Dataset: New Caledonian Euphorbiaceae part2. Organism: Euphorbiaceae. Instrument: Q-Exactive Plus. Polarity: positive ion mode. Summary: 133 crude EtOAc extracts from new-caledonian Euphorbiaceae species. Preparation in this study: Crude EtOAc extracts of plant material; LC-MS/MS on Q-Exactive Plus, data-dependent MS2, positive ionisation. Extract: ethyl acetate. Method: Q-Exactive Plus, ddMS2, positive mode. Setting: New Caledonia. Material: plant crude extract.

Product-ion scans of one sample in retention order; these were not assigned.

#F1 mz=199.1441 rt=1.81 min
[55.0549,41] / [57.0706,12] / [70.0657,14] / [72.0813,999] / [73.0846,25] / [74.0970,19] / [100.0760,155] / [112.0758,11] / [126.1278,599] / [127.1313,31] / [128.9506,11] / [154.1225,130] / [171.1491,263] / [172.1525,15] / [199.1441,227]

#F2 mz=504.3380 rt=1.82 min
[87.0447,43] / [89.0601,999] / [131.0700,22] / [133.0859,292]

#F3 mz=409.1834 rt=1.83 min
[63.9634,27] / [63.9670,108] / [73.9362,8] / [163.0763,9] / [229.1208,9] / [247.1310,9] / [280.0970,8] / [285.0926,15] / [350.9971,8] / [409.1829,999]

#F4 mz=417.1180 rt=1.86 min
[147.0440,149] / [165.0182,302] / [177.0182,132] / [183.0287,98] / [191.0338,219] / [195.0287,37] / [219.0287,999] / [220.0320,79] / [231.0287,389] / [233.0443,43] / [243.0287,132] / [249.0392,88] / [261.0392,332] / [279.0493,54] / [285.0754,231] / [297.0760,226] / [339.0859,118] / [351.0864,91]

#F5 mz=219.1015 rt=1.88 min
[129.0699,153] / [131.0856,288] / [134.9562,82] / [141.0698,176] / [157.0110,84] / [157.0649,208] / [158.0728,65] / [159.0066,137] / [159.0804,312] / [169.0647,131] / [174.0674,458] / [175.0753,120] / [186.0674,133] / [189.0910,999] / [190.0943,112] / [192.9622,88] / [201.0909,417] / [219.1016,412]

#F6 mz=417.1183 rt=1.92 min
[147.0441,135] / [153.0182,71] / [165.0183,494] / [177.0183,100] / [183.0289,145] / [191.0339,221] / [219.0288,999] / [220.0321,85] / [231.0288,200] / [233.0444,60] / [243.0288,122] / [249.0392,108] / [261.0393,313] / [273.0756,54] / [279.0497,94] / [285.0756,339] / [297.0782,103] / [339.0864,77]

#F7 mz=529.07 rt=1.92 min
[147.0437,190] / [266.9577,212] / [269.9454,249] / [277.9512,176] / [278.9594,235] / [293.9446,291] / [307.9615,999] / [308.9684,190] / [319.9610,324] / [354.9880,184] / [357.0056,585] / [367.9979,727] / [369.0049,578] / [386.0080,596] / [387.0160,532] / [399.0151,248] / [399.9880,180] / [411.0157,318]

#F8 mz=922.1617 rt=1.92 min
[147.0442,580] / [307.9612,315] / [357.0055,330] / [367.9970,203] / [369.0007,612] / [384.9997,171] / [386.0103,213] / [387.0162,999] / [398.0085,233] / [399.0165,476] / [405.0285,175] / [411.0168,443] / [533.0151,240] / [598.0558,190] / [611.0657,264] / [612.0722,261] / [625.0806,211] / [640.0663,197]

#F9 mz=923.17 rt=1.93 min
[147.0444,426] / [266.9595,149] / [307.9613,140] / [308.9687,152] / [320.9692,116] / [332.9700,117] / [357.0063,303] / [368.9996,646] / [386.0098,126] / [387.0168,999] / [388.0186,128] / [399.0168,449] / [405.0289,167] / [411.0168,257] / [429.0268,159] / [453.0284,115] / [515.0492,118] / [612.0702,140]

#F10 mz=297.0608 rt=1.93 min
[123.0444,71] / [147.0443,374] / [153.0185,265] / [163.0394,65] / [165.0186,490] / [177.0186,808] / [178.0220,49] / [183.0293,87] / [191.0343,490] / [195.0291,117] / [203.0341,88] / [205.0502,72] / [215.0343,54] / [219.0292,999] / [220.0324,82] / [231.0292,80] / [249.0400,50] / [261.0397,105]

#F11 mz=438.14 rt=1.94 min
[153.0184,153] / [165.0184,549] / [166.0218,364] / [167.0232,275] / [183.0290,161] / [195.0293,999] / [196.0324,759] / [197.0340,810] / [219.0291,415] / [220.0324,386] / [221.0343,424] / [231.0291,155] / [232.0325,165] / [233.0331,177] / [261.0398,165] / [262.0429,232] / [263.0448,325] / [287.0817,275]

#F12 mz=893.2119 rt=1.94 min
[623.1141,579] / [653.1235,999] / [654.1261,267] / [661.1315,239] / [677.1239,585] / [683.1346,400] / [689.1219,410] / [691.1381,401] / [695.1295,231] / [707.1346,830] / [719.1329,637] / [737.1459,990] / [738.1499,254] / [749.1451,233] / [755.1556,342] / [761.1437,350] / [767.1552,323] / [821.1674,319]

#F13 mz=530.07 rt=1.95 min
[147.0443,279] / [266.9586,331] / [278.9587,407] / [290.9587,185] / [293.9466,201] / [296.9685,278] / [307.9616,665] / [308.9668,326] / [319.9619,217] / [320.9679,179] / [345.0065,249] / [357.0061,743] / [367.9981,394] / [369.0056,999] / [386.0092,375] / [387.0161,847] / [399.0171,379] / [411.0174,205]

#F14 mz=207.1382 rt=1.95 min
[67.0549,135] / [85.0654,113] / [93.0703,66] / [95.0860,999] / [105.0703,92] / [107.0860,165] / [119.0858,280] / [121.1014,154] / [123.0807,873] / [123.1170,107] / [133.1012,59] / [137.0962,60] / [147.1169,150] / [149.0961,346] / [161.1326,241] / [165.1275,126] / [189.1273,203] / [207.1381,227]

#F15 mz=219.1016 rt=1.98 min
[129.0698,129] / [131.0855,302] / [134.9562,157] / [141.0696,161] / [150.9509,119] / [157.0107,156] / [157.0646,210] / [159.0064,305] / [159.0803,286] / [169.0642,138] / [174.0674,485] / [175.0749,124] / [186.0675,97] / [189.0908,999] / [190.0941,102] / [192.9621,204] / [201.0909,468] / [219.1014,428]

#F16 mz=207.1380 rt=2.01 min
[67.0548,138] / [85.0652,132] / [93.0702,98] / [95.0859,999] / [105.0702,187] / [107.0858,568] / [119.0857,402] / [121.1014,145] / [123.0805,761] / [133.1014,84] / [147.0801,83] / [147.1168,110] / [149.0959,293] / [151.0753,130] / [161.1323,503] / [184.9691,336] / [189.1274,188] / [207.1378,292]

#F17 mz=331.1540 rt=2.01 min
[91.0545,174] / [119.0494,174] / [129.0699,158] / [137.0597,939] / [151.0753,999] / [157.0644,166] / [161.0593,147] / [163.0752,257] / [189.0910,278] / [195.0803,226] / [221.0959,161] / [223.0753,170] / [225.0914,147] / [227.1064,551] / [253.0862,231] / [253.1225,323] / [255.1015,357] / [285.1121,178]

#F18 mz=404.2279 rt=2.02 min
[67.0549,186] / [85.0287,178] / [85.0653,345] / [95.0859,999] / [99.0390,43] / [99.0808,73] / [113.0599,246] / [114.0914,82] / [119.0857,247] / [123.0809,149] / [127.0755,336] / [135.1167,61] / [161.1325,73] / [179.1424,47] / [255.1512,40] / [298.3394,41] / [393.0508,45]

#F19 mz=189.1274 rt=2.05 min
[69.0339,57] / [79.0216,67] / [105.0701,79] / [119.0856,178] / [131.0855,92] / [133.1012,84] / [143.0855,50] / [144.9471,118] / [145.1013,150] / [147.0806,143] / [147.1168,255] / [156.0932,207] / [159.1163,103] / [161.1324,88] / [171.1166,547] / [172.1198,53] / [174.1038,144] / [189.1273,999]

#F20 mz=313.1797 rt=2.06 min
[109.1013,999] / [111.0806,765] / [151.0390,231] / [173.0597,188] / [199.1115,222] / [211.1115,495] / [223.1111,294] / [225.1264,242] / [227.1072,233] / [249.1274,261] / [252.1506,236] / [253.1581,224] / [262.1347,358] / [266.1294,196] / [267.1741,430] / [277.1582,639] / [295.1686,482] / [313.1794,566]

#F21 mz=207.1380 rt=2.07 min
[81.0703,247] / [85.0289,870] / [95.0859,378] / [105.0701,552] / [107.0858,397] / [109.0650,841] / [119.0857,652] / [121.1014,461] / [123.0805,779] / [123.1169,749] / [147.0805,251] / [147.1168,999] / [149.0961,535] / [161.1326,261] / [163.1118,253] / [184.9693,438] / [189.1273,765] / [207.1382,820]

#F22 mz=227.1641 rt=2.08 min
[71.0497,281] / [93.0702,202] / [95.0495,999] / [95.0859,192] / [97.0651,199] / [99.0807,515] / [107.0858,257] / [109.0650,231] / [121.1015,346] / [125.0961,274] / [127.0754,279] / [133.1012,439] / [135.1168,181] / [149.1328,171] / [153.0909,398] / [171.1016,219] / [173.1319,221] / [227.1624,185]

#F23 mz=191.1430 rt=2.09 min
[61.0113,195] / [95.0858,116] / [105.0701,202] / [105.9632,120] / [107.0858,251] / [109.1016,119] / [119.0860,116] / [121.1012,224] / [131.0855,463] / [133.1012,999] / [135.0806,270] / [145.1012,233] / [147.1170,137] / [149.1324,168] / [150.9509,196] / [158.1089,129] / [173.1324,585] / [191.1430,908]

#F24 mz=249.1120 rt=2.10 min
[105.0703,134] / [119.0861,126] / [129.0699,233] / [131.0856,383] / [147.1167,206] / [157.0648,128] / [159.0804,671] / [161.0605,76] / [161.0963,243] / [170.9143,260] / [171.0802,78] / [187.0750,520] / [188.9250,372] / [189.0910,307] / [204.0779,361] / [216.0781,79] / [231.1013,309] / [249.1121,999]

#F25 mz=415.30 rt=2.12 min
[69.0704,20] / [96.0811,33] / [113.1076,32] / [114.0915,999] / [115.0758,22] / [115.0949,118] / [132.1019,45] / [169.1334,26] / [209.1647,32] / [227.1752,56] / [228.1592,239] / [229.1626,68] / [245.1858,71] / [246.1894,20] / [340.2594,19] / [341.2408,46] / [342.2456,28] / [358.2693,16]

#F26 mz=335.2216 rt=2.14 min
[95.0855,27] / [109.1014,35] / [119.0856,259] / [123.0808,32] / [123.1168,32] / [135.0803,75] / [147.0804,724] / [149.0959,82] / [161.0959,114] / [163.0755,102] / [165.0909,999] / [173.0965,48] / [187.1116,101] / [205.1224,90] / [211.1109,33] / [229.1207,28] / [281.1902,39] / [299.2000,30]

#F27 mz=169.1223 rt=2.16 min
[57.0706,70] / [61.0111,37] / [67.0548,68] / [81.0702,46] / [83.0859,49] / [85.0651,42] / [109.0648,46] / [109.1014,783] / [111.0807,908] / [112.0838,46] / [123.1167,64] / [127.1118,999] / [128.1152,54] / [128.9510,67] / [141.0548,51] / [151.1115,44] / [159.0058,59] / [169.1221,168]

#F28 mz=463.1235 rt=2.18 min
[63.9629,106] / [63.9657,798] / [73.9750,48] / [114.0909,66] / [181.0132,267] / [193.0129,332] / [211.0235,101] / [219.0298,97] / [223.0235,999] / [243.0268,55] / [247.0233,839] / [248.0271,47] / [259.0237,362] / [277.0348,104] / [289.0340,406] / [307.0436,61] / [313.0695,191] / [405.1346,55]

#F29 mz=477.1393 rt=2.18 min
[97.0288,137] / [147.0440,194] / [153.0184,196] / [165.0181,999] / [183.0287,382] / [191.0332,152] / [195.0292,166] / [207.0285,141] / [219.0286,356] / [231.0287,903] / [233.0442,116] / [243.0285,240] / [249.0391,696] / [261.0393,526] / [273.0750,162] / [279.0502,268] / [285.0756,866] / [286.0792,94]

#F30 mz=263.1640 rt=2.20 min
[69.0704,371] / [97.0652,379] / [107.0858,374] / [119.0857,308] / [131.0855,377] / [145.1010,467] / [147.0804,999] / [149.0957,505] / [157.1009,386] / [167.1064,918] / [171.1167,512] / [173.0960,337] / [175.1120,307] / [185.0961,419] / [199.1112,421] / [199.1486,353] / [201.1276,732] / [227.1427,747]

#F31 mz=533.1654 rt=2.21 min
[71.0497,42] / [89.0601,228] / [103.0393,74] / [147.0439,483] / [177.0182,315] / [191.0336,200] / [195.0289,87] / [215.0328,64] / [219.0286,999] / [220.0325,36] / [233.0446,68] / [237.0394,38] / [243.0286,200] / [261.0390,567] / [279.0492,123] / [297.0769,424] / [339.0865,183] / [388.9935,36]

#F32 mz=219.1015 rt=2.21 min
[129.0700,129] / [131.0856,293] / [134.9560,160] / [141.0698,127] / [150.9510,138] / [157.0107,156] / [157.0647,193] / [159.0065,281] / [159.0803,267] / [169.0643,128] / [174.0673,468] / [175.0746,133] / [186.0672,96] / [189.0908,999] / [190.0942,117] / [192.9619,188] / [201.0910,372] / [219.1014,381]

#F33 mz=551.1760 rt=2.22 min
[63.9968,999] / [114.0915,456] / [121.0647,339] / [147.0434,92] / [152.1067,362] / [165.0179,103] / [176.1072,104] / [177.0169,68] / [194.1181,130] / [195.0287,777] / [203.0331,111] / [219.0286,150] / [228.1587,258] / [261.0392,248] / [285.0726,92] / [297.0747,109] / [339.0867,77] / [549.4935,71]

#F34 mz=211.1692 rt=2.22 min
[69.0704,163] / [81.0703,174] / [83.0496,123] / [95.0858,333] / [107.0857,194] / [109.0650,132] / [109.1014,999] / [119.0856,205] / [121.1013,107] / [123.0804,134] / [123.1169,113] / [133.1011,164] / [135.1167,676] / [137.0959,190] / [151.1116,96] / [151.1480,159] / [175.1479,151] / [193.1586,116]

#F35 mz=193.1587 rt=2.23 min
[55.0549,186] / [69.0705,215] / [81.0704,245] / [83.0496,357] / [95.0859,492] / [107.0857,378] / [109.0651,193] / [109.1014,887] / [119.0857,445] / [121.1012,328] / [123.0806,414] / [133.1012,470] / [135.1168,866] / [137.0961,383] / [149.1324,197] / [151.1117,175] / [175.1481,514] / [193.1586,999]

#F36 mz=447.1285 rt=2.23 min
[107.0494,196] / [121.0649,312] / [135.0441,131] / [147.0439,138] / [165.0182,247] / [177.0181,351] / [177.0540,135] / [195.0287,769] / [203.0338,268] / [207.0287,836] / [225.0392,342] / [231.0287,999] / [243.0288,271] / [249.0389,216] / [261.0392,216] / [273.0390,565] / [291.0494,221] / [297.0755,468]

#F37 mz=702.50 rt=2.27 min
[701.4933,999] / [702.4962,815]

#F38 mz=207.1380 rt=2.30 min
[67.0549,161] / [85.0654,120] / [93.0705,166] / [95.0859,999] / [105.0702,152] / [107.0858,295] / [119.0857,384] / [121.1014,205] / [123.0807,831] / [123.1171,104] / [147.1169,274] / [149.0960,887] / [161.1323,385] / [165.1273,143] / [174.9858,147] / [184.9692,693] / [189.1270,296] / [207.1379,628]

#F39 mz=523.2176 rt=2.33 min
[77.0898,16] / [81.0340,31] / [85.0289,39] / [85.0651,22] / [95.0863,37] / [109.0282,24] / [114.0915,29] / [123.0804,43] / [127.0392,34] / [137.0234,999] / [138.0266,30] / [149.0967,147] / [155.0334,199] / [189.1277,27] / [207.1380,38] / [241.9920,20] / [281.0652,29]

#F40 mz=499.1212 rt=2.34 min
[114.0912,189] / [143.0309,352] / [180.9155,41] / [219.0280,46] / [231.0267,65] / [259.0208,313] / [297.0754,74] / [301.0316,359] / [319.0412,319] / [337.0519,236] / [361.0511,467] / [379.0630,999] / [421.0901,63] / [439.0979,62] / [499.1198,331]

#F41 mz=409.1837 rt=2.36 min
[71.0635,9] / [98.9758,10] / [105.0703,8] / [114.0911,11] / [133.1013,12] / [247.1304,10] / [289.0697,32] / [307.1208,14] / [409.1826,999]

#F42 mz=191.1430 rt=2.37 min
[69.0341,275] / [79.0547,90] / [81.0703,144] / [93.0702,69] / [107.0494,96] / [107.0858,380] / [109.1013,110] / [121.1013,196] / [131.0855,115] / [133.1011,999] / [135.0804,80] / [137.0960,174] / [145.1011,81] / [147.1167,70] / [149.1324,202] / [158.1089,71] / [173.1324,391] / [191.1428,512]

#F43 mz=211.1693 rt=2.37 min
[69.0705,158] / [81.0703,169] / [83.0496,126] / [95.0859,325] / [107.0858,168] / [109.0651,121] / [109.1014,999] / [119.0857,168] / [121.1014,100] / [123.0806,127] / [123.1170,117] / [133.1012,176] / [135.1168,678] / [137.0960,184] / [151.1116,104] / [151.1480,158] / [175.1480,159] / [193.1587,125]

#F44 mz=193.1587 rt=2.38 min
[55.0549,197] / [69.0341,174] / [69.0705,184] / [81.0704,280] / [83.0496,385] / [95.0859,513] / [107.0858,370] / [109.0650,208] / [109.1014,912] / [119.0857,459] / [121.1013,379] / [123.0806,439] / [133.1012,462] / [135.1168,848] / [137.0961,418] / [149.1325,224] / [175.1481,493] / [193.1587,999]

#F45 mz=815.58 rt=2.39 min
[64.1590,53] / [815.5814,999]

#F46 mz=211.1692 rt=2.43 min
[55.0550,107] / [69.0705,166] / [81.0703,152] / [83.0497,127] / [95.0860,371] / [107.0859,235] / [109.0649,141] / [109.1014,999] / [119.0857,185] / [121.1014,98] / [123.0807,149] / [123.1168,99] / [133.1013,210] / [135.1169,670] / [137.0961,225] / [151.1479,165] / [175.1481,176] / [193.1587,112]

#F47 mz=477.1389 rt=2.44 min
[147.0440,119] / [151.0392,57] / [165.0181,207] / [177.0181,107] / [183.0289,77] / [191.0338,146] / [193.0130,58] / [195.0288,999] / [196.0322,64] / [215.0333,70] / [219.0287,516] / [233.0442,78] / [243.0286,162] / [261.0392,738] / [262.0424,71] / [279.0497,75] / [297.0763,75] / [339.0868,56]

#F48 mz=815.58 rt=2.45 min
[63.9667,56] / [63.9705,46] / [86.0485,8] / [396.6672,7] / [815.5795,999]

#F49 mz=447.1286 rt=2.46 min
[107.0494,138] / [114.0915,107] / [121.0649,333] / [147.0441,174] / [165.0183,250] / [177.0180,310] / [177.0541,159] / [195.0287,746] / [203.0334,252] / [207.0285,768] / [225.0394,320] / [231.0285,999] / [243.0287,277] / [249.0391,178] / [261.0387,183] / [273.0389,566] / [291.0495,246] / [297.0755,498]

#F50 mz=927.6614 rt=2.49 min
[927.6612,999]

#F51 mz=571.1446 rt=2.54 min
[63.9116,164] / [137.0233,999] / [147.0441,59] / [151.0388,48] / [165.0181,107] / [177.0181,57] / [191.0337,65] / [193.0133,37] / [195.0288,935] / [196.0323,55] / [205.0493,23] / [215.0335,58] / [219.0286,308] / [243.0280,88] / [261.0392,374] / [279.0497,40] / [297.0757,22] / [339.0862,51]

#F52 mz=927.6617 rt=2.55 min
[64.4068,12] / [64.4105,26] / [927.6612,999]

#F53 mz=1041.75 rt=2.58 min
[1040.7456,858] / [1041.7480,999]

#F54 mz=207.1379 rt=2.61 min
[63.8861,126] / [95.0859,431] / [105.0701,93] / [107.0858,124] / [119.0857,152] / [121.1013,133] / [123.0805,468] / [147.1168,161] / [149.0960,999] / [150.0993,77] / [151.0754,81] / [161.1325,189] / [165.1270,95] / [171.1164,92] / [176.0831,157] / [184.9690,295] / [189.1272,313] / [207.1377,559]

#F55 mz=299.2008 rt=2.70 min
[109.1010,89] / [111.0808,224] / [137.0235,125] / [147.0806,245] / [173.0960,212] / [185.0960,122] / [187.1119,445] / [189.1272,84] / [197.0966,163] / [199.1120,129] / [211.1118,452] / [213.1274,999] / [214.1311,121] / [225.1272,311] / [227.1432,82] / [239.1427,116] / [281.1902,350] / [299.2005,700]

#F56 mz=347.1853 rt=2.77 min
[114.0915,34] / [161.0961,12] / [177.0542,25] / [177.0904,16] / [201.0914,5] / [269.1540,5] / [287.1628,21] / [305.1740,29] / [311.1640,26] / [329.1741,163] / [330.1793,17] / [347.1847,999]

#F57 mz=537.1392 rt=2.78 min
[114.0914,86] / [121.0285,999] / [122.0321,44] / [147.0439,194] / [165.0184,51] / [167.0338,24] / [191.0340,113] / [207.0282,24] / [215.0344,46] / [217.0130,27] / [219.0285,382] / [220.0336,20] / [233.0444,19] / [243.0279,106] / [261.0388,284] / [279.0498,21] / [297.0742,74] / [339.0853,20]

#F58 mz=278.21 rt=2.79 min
[57.0705,12] / [61.0113,40] / [69.0703,25] / [81.0703,12] / [95.0859,12] / [96.0807,38] / [113.1074,12] / [114.0915,999] / [115.0949,53] / [132.1017,11] / [149.0231,122] / [209.1650,33] / [227.1750,12] / [228.1592,59]

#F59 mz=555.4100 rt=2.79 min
[114.0914,593] / [121.0284,999] / [147.0438,56] / [165.0181,108] / [191.0340,88] / [195.0285,853] / [196.0324,55] / [209.1643,46] / [215.0335,47] / [219.0284,270] / [227.1744,55] / [228.1589,230] / [243.0286,89] / [245.1852,64] / [261.0386,281] / [340.2581,45] / [341.2412,78] / [358.2694,53]

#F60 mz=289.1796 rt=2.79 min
[57.0705,151] / [81.0703,205] / [93.0704,86] / [105.0698,80] / [107.0857,150] / [109.0649,345] / [119.0853,84] / [137.0597,88] / [145.1011,173] / [147.0800,213] / [171.1164,88] / [173.0955,310] / [191.1059,164] / [215.1059,175] / [229.1585,322] / [233.1167,999] / [271.1688,161] / [289.1786,224]

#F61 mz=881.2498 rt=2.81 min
[121.0648,133] / [147.0439,95] / [177.0177,94] / [195.0286,184] / [207.0285,505] / [225.0389,218] / [231.0285,850] / [243.0283,109] / [249.0390,184] / [261.0389,157] / [273.0388,589] / [285.0750,118] / [291.0494,371] / [297.0752,999] / [298.0789,96] / [327.0858,168] / [351.0860,238] / [411.1070,79]

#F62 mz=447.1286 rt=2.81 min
[107.0493,168] / [114.0914,134] / [121.0648,290] / [147.0439,133] / [165.0178,225] / [177.0179,295] / [177.0539,157] / [195.0284,677] / [203.0335,236] / [207.0284,765] / [225.0391,306] / [231.0284,999] / [243.0285,221] / [249.0388,198] / [261.0391,201] / [273.0388,543] / [291.0496,225] / [297.0750,448]

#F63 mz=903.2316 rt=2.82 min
[64.0773,62] / [229.0110,106] / [259.0210,86] / [295.0201,30] / [313.0316,176] / [319.0575,61] / [331.0422,355] / [332.0457,31] / [349.0523,999] / [350.0544,87] / [373.0693,57] / [379.0785,88] / [433.0890,217] / [434.0908,31] / [451.0999,233] / [457.1105,132] / [469.1102,539] / [470.1137,70]

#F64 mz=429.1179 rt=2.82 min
[97.0287,102] / [107.0494,171] / [121.0649,284] / [135.0439,135] / [147.0440,141] / [165.0181,224] / [177.0181,307] / [177.0544,145] / [195.0287,680] / [203.0338,253] / [231.0286,999] / [232.0318,101] / [243.0286,247] / [249.0392,203] / [261.0392,200] / [273.0390,540] / [291.0494,262] / [297.0755,478]

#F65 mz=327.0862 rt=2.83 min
[83.0494,11] / [85.0286,32] / [93.0337,128] / [107.0493,10] / [111.0444,84] / [114.0911,13] / [121.0283,26] / [137.0591,11] / [139.0388,158] / [151.0388,36] / [153.0178,26] / [163.0751,21] / [165.0183,41] / [179.0333,31] / [207.0285,999] / [208.0316,64] / [225.0390,388] / [226.0419,22]

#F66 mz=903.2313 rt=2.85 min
[229.0105,93] / [259.0208,94] / [313.0302,177] / [319.0591,55] / [331.0434,298] / [332.0449,49] / [349.0521,999] / [350.0568,228] / [379.0774,95] / [433.0901,191] / [434.0901,44] / [451.0998,163] / [452.1042,48] / [457.1080,116] / [469.1104,474] / [470.1135,170] / [647.1104,45] / [665.1147,110]

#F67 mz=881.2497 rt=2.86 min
[64.0313,182] / [121.0647,131] / [147.0440,107] / [177.0176,95] / [195.0285,202] / [207.0285,538] / [225.0389,216] / [231.0283,872] / [243.0279,107] / [249.0389,186] / [261.0390,177] / [273.0390,652] / [285.0750,110] / [291.0492,442] / [297.0752,999] / [327.0864,140] / [351.0857,244] / [411.1056,95]

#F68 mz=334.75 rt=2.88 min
[59.0704,20] / [69.0702,29] / [81.0702,26] / [96.0812,28] / [109.1015,20] / [114.0914,999] / [144.8500,26] / [156.8999,22] / [209.1643,55] / [228.1591,86] / [258.3151,23]

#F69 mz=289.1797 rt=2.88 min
[57.0704,200] / [81.0703,368] / [109.0649,345] / [119.0855,105] / [145.1007,262] / [147.0802,253] / [159.1163,107] / [173.0958,367] / [187.1113,191] / [189.0908,115] / [191.1058,99] / [203.1067,111] / [211.1478,116] / [215.1066,257] / [229.1582,307] / [233.1166,999] / [271.1681,300] / [289.1795,294]

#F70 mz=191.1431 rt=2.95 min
[61.0112,134] / [71.0496,241] / [93.0702,128] / [105.0701,158] / [107.0857,569] / [109.1014,590] / [121.0648,131] / [121.1012,476] / [123.0803,152] / [131.0855,375] / [133.1011,382] / [135.0804,317] / [145.1011,132] / [147.1167,238] / [149.1324,229] / [150.9506,145] / [173.1323,496] / [191.1427,999]

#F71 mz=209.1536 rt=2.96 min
[95.0859,177] / [107.0857,260] / [109.0650,999] / [109.1013,182] / [121.1011,160] / [123.0805,172] / [133.1011,142] / [135.0803,276] / [149.0963,114] / [149.1322,200] / [151.1115,733] / [168.9157,147] / [173.1323,192] / [185.9276,266] / [186.9272,357] / [191.1429,599] / [203.9380,513] / [209.1530,274]

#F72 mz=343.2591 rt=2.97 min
[69.0704,17] / [79.0217,29] / [96.0812,13] / [98.0967,136] / [113.1074,31] / [114.0915,999] / [115.0949,35] / [132.1019,74] / [182.1539,14] / [211.1805,31] / [227.1752,40] / [228.1591,171] / [245.1855,57]

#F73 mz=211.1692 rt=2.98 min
[69.0704,148] / [81.0703,173] / [83.0496,131] / [83.0860,118] / [95.0859,331] / [107.0858,184] / [109.0650,139] / [109.1014,999] / [119.0856,188] / [123.0805,132] / [123.1168,130] / [133.1011,191] / [135.1167,679] / [137.0960,180] / [151.1117,102] / [151.1479,151] / [175.1479,150] / [193.1587,115]

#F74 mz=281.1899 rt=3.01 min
[55.0550,70] / [69.0705,45] / [83.0860,79] / [95.0860,66] / [109.1015,44] / [171.0795,43] / [173.0958,71] / [185.0959,60] / [187.1117,56] / [197.0961,129] / [199.1113,83] / [211.1116,999] / [212.1152,114] / [225.1272,221] / [238.1346,50] / [239.1431,114] / [266.1657,45] / [281.1898,301]
